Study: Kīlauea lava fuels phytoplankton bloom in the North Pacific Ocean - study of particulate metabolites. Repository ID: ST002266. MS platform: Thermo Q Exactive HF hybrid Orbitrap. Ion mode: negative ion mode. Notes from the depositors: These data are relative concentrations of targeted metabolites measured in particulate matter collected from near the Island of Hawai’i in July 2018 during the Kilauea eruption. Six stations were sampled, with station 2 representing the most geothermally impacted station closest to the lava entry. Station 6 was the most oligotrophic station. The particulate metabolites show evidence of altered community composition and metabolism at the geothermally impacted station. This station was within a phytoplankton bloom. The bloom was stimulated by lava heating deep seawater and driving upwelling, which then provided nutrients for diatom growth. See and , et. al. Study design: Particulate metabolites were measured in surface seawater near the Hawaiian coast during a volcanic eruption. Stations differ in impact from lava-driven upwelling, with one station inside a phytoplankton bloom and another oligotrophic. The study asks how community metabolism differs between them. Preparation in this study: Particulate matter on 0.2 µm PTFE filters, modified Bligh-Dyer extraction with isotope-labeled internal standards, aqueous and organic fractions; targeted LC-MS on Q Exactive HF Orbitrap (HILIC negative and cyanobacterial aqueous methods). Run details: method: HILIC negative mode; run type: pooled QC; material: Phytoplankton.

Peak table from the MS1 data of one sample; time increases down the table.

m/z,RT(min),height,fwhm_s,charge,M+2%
327.1203,10.52,6.1e4,6,-,-
142.9143,10.52,5.6e4,30,-,-
323.1022,10.52,4.1e4,6,-,-
107.0353,10.53,1.7e5,5,-,-
60.9831,10.53,4.7e4,16,-,-
131.2770,10.53,3.9e4,8,-,-
287.1253,10.56,2.6e5,11,1,-
137.9173,10.56,6.2e4,55,-,-
212.8618,10.56,3.7e4,5,-,-
128.5152,10.60,6.9e4,5,-,-
168.8355,10.60,4.5e4,23,-,-
316.7230,10.61,4.5e4,23,-,-
166.8350,10.63,2.7e5,4,-,-
96.9210,10.64,1.3e5,33,-,-
167.0126,10.66,2.0e5,19,-,-
160.0275,10.66,4.0e4,9,-,-
123.9011,10.67,3.1e5,23,-,-
128.5152,10.67,7.3e4,5,-,-
128.5153,10.72,1.0e5,6,-,-
130.5036,10.72,7.9e4,12,-,-
265.1199,10.72,7.4e4,5,-,-
204.8252,10.72,6.9e4,31,-,-
327.1203,10.73,3.0e5,9,1,-
215.0326,10.73,1.6e5,19,-,-
99.9247,10.73,1.3e5,18,-,-
283.1305,10.73,1.0e5,9,-,-
260.9444,10.75,5.5e4,6,-,-
286.1068,10.76,1.2e5,9,-,-
217.0296,10.76,7.1e4,6,-,-
252.9418,10.76,3.9e4,8,-,-
236.1140,10.78,1.4e5,9,-,-
130.5035,10.78,1.2e5,5,-,-
198.9539,10.80,2.4e5,19,-,-
168.0173,10.80,6.5e4,6,-,-
246.0467,10.80,3.5e4,6,-,-
398.9097,10.81,1.3e5,7,-,-
197.9576,10.81,5.3e4,31,-,-
124.0143,10.81,4.1e4,6,-,-
128.5149,10.83,8.8e4,6,-,-
400.9068,10.83,5.1e4,8,-,-
